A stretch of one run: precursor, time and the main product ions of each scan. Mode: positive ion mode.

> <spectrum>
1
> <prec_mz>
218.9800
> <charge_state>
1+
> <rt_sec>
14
84.9597|76
134.9986|24
159.0506|120
162.9936|24
172.9770|18
177.0611|81
190.9885|187
194.9729|110
195.9748|44
196.9699|26
200.9261|49
200.9727|172
201.9744|24
218.9837|999

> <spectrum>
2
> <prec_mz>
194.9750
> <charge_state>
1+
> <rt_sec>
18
71.9522|309
72.9374|238
90.9482|41
109.9587|354
111.9681|75
112.9782|58
113.9637|999
131.9742|358
135.0444|49

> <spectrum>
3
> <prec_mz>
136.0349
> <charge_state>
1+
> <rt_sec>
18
72.9373|75
75.9355|94
76.9332|169
84.9596|105
90.9477|73
94.8994|51
94.9434|62
97.0078|88
99.0033|167
104.9634|63
113.0188|393
117.9592|144
122.0192|999
136.0349|262

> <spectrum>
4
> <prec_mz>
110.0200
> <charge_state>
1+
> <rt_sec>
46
72.9373|121
77.9990|219
87.0040|999
96.0094|44

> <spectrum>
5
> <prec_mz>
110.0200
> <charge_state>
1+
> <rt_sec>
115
72.9376|91
77.9990|155
87.0041|999
88.0046|49

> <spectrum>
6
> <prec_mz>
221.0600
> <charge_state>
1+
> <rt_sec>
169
108.0682|51
185.0822|193
186.0900|537
187.0937|25
221.0590|999

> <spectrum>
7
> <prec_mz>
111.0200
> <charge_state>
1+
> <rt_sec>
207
55.9349|149
69.9342|256
70.9421|404
70.9582|999
77.9990|76
87.0041|333
88.0043|901
88.9525|137
88.9684|403
89.0020|190
97.0095|365
98.0073|44

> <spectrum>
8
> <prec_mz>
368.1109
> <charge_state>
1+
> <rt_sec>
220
73.9032|39
129.0128|46
350.0992|385
368.1100|999

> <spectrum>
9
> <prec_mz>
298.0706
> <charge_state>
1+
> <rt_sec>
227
56.0694|204
79.0353|224
158.1732|273
233.9003|999
298.0690|416

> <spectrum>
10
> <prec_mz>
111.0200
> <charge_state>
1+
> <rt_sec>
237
55.9349|119
69.9342|253
70.9421|351
70.9582|999
77.9988|56
78.9990|63
87.0041|354
88.0043|885
88.9524|94
88.9685|342
89.0020|163
97.0095|407
98.0073|57

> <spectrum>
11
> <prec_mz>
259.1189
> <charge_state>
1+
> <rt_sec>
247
166.9456|249
184.9565|116
194.9408|999
195.9411|50
207.8757|335
212.9510|451
217.9568|454
225.8863|225
235.8704|211
235.9670|102
259.1186|120

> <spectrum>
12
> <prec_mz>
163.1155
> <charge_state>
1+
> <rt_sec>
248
80.9304|293
80.9451|114
98.9408|90
100.0243|999
105.0335|117
116.9660|163
118.0348|311
121.9567|869
139.9675|237
139.9823|712
140.0300|391
140.9727|435
145.0654|107
163.1132|111

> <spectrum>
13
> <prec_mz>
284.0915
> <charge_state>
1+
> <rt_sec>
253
84.9600|36
112.9092|22
116.9716|25
129.9337|25
228.1012|35
233.8995|120
237.9078|122
261.8940|57
284.0912|999

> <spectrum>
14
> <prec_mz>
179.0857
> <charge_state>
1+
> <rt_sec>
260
56.9653|170
58.0656|7
72.9374|17
97.9914|65
113.9638|17
116.0019|31
116.9719|18
119.0490|23
155.9748|39
156.9697|27
179.0854|999

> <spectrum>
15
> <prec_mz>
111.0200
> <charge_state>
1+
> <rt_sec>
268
55.9349|146
68.9628|48
69.9343|209
70.9421|342
70.9582|999
72.9374|48
77.9991|68
87.0042|452
88.0043|919
88.9524|107
88.9685|270
89.0021|213
97.0096|388
98.0074|74

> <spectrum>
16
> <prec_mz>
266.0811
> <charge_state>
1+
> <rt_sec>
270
83.0652|51
84.9603|65
99.0515|54
174.9010|118
182.0963|77
192.9098|161
202.8949|425
210.0916|270
220.9063|999
238.9173|111
243.9255|56
253.9818|65
266.0815|742

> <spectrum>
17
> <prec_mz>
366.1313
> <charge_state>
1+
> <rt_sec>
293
118.1569|54
126.0529|106
262.2130|67
271.8853|67
307.2716|88
366.1317|999

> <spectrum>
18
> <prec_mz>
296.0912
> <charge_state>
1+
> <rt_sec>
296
80.9660|38
84.9598|49
98.9991|37
108.8978|39
139.8419|49
204.9321|51
231.8993|207
232.9279|372
236.0709|48
250.9400|103
257.9734|48
296.0918|999

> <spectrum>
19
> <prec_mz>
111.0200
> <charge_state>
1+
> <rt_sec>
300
55.9349|88
69.9343|136
70.9421|309
70.9582|611
77.9989|215
78.9991|48
87.0041|999
88.0043|998
88.9526|117
88.9684|199
89.0020|189
96.0090|72
97.0096|365
98.0072|93

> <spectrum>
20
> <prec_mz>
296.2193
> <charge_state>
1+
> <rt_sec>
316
52.0832|20
84.9595|28
87.0924|26
113.9638|34
145.0531|29
158.0587|29
158.9270|30
204.9328|27
208.8839|50
231.8985|213
232.9275|241
250.9387|50
296.2191|999

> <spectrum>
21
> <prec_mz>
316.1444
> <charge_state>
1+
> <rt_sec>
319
268.0965|154
269.0999|999
270.1024|268
286.1071|42
287.1103|286
288.1128|81

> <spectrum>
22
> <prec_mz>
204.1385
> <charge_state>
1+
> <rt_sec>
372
72.9374|69
112.9668|81
113.9637|999
121.9568|125
131.9742|311
154.9904|62
204.1387|427

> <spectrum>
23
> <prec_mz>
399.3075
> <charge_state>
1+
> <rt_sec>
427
63.9705|44
79.0691|52
90.1058|51
115.9644|109
117.9596|215
164.9855|55
184.0732|76
215.1962|58
272.2265|83
328.1267|59
329.9286|57
399.3086|999

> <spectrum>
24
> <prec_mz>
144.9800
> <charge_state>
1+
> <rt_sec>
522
62.9295|198
103.9556|122
121.9662|999

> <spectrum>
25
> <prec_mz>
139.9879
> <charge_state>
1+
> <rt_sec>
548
57.9352|183
98.9613|94
116.9719|999
139.9878|42

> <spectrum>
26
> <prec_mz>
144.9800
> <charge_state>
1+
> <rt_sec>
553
62.9294|211
103.9555|128
121.9661|999
144.9823|46

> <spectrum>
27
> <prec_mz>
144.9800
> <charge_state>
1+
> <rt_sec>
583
62.9295|213
103.9555|115
121.9662|999
144.9821|49

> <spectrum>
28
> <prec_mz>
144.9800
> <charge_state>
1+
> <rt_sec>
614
62.9295|197
103.9556|115
121.9662|999
144.9822|47

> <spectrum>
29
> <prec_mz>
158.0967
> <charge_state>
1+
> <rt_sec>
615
51.9182|25
90.9766|308
141.1099|34
158.0965|999

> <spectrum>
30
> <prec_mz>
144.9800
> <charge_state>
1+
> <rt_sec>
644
62.9294|185
103.9555|117
121.9661|999

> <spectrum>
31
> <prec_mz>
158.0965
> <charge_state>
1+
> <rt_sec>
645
50.1482|21
60.5923|31
66.6916|31
75.7872|26
80.4954|28
90.9766|331
158.0967|999

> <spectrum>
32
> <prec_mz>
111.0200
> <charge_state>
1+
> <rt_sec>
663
60.5397|166
65.5411|205
70.0654|999
102.5457|202

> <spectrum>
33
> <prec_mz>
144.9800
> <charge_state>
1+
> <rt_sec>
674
62.9295|203
103.9556|112
121.9662|999
144.9822|53

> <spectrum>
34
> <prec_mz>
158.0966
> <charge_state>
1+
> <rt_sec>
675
52.0155|26
55.9723|24
90.9766|358
111.9111|36
158.0964|999

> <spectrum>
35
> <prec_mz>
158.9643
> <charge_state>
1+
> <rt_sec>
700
90.9767|999
117.9596|63

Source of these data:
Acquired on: Q Exactive
Preparation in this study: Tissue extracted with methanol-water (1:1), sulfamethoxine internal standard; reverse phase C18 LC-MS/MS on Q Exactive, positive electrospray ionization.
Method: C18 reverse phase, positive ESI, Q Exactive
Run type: standard
Study: ABX 3D Mouse Plates 17-21
